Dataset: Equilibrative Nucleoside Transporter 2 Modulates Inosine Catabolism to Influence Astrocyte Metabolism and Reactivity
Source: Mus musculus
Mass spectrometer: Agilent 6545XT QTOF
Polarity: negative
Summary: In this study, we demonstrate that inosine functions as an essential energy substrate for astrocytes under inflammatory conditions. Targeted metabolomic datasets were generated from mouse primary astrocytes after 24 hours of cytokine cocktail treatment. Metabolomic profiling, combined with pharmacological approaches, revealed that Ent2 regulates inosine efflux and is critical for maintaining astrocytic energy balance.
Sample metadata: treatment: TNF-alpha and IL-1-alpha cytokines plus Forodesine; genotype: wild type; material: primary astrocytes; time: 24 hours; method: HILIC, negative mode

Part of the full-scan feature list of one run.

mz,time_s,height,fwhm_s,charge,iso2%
426.6,678,4.2e2,12,-,-
66.0,678,3.8e2,39,-,-
466.9,678,4.6e2,32,-,-
411.1,678,4.5e2,13,-,-
460.1,678,3.6e2,10,-,-
292.9,679,8.4e2,158,-,-
301.0,679,4.5e2,13,-,-
404.1,679,3.8e2,12,-,-
471.3,679,3.6e2,12,-,-
79.0,680,8.0e2,14,-,-
396.9,680,7.3e2,20,-,-
463.0,680,6.5e2,4,-,-
258.9,681,7.8e2,112,-,-
120.0,681,6.4e2,5,-,-
467.0,681,5.9e2,21,-,-
467.0,682,6.2e2,19,-,-
544.4,682,5.9e2,62,-,-
617.1,682,5.4e2,23,-,-
97.0,683,3.8e2,5,-,-
360.9,683,4.7e2,29,-,-
336.9,684,1.9e3,25,1,-
79.0,684,7.9e2,9,-,-
463.0,684,7.0e2,2,-,-
281.5,684,4.5e2,52,-,-
463.0,686,6.9e2,8,-,-
550.4,687,4.9e2,61,-,-
425.6,687,3.9e2,18,-,-
436.1,687,8.1e2,84,-,-
120.0,687,6.3e2,7,-,-
469.4,688,6.2e2,45,-,-
396.9,688,5.8e2,4,-,-
462.5,688,4.2e2,19,-,-
335.9,688,4.9e2,28,-,-
237.6,688,4.3e2,38,-,-
373.1,688,3.9e2,28,-,-
550.8,688,3.6e2,5,-,-
301.0,689,5.5e2,23,-,-
426.6,689,4.4e2,17,-,-
163.1,689,4.2e2,34,-,-
347.1,689,3.8e2,2,-,-
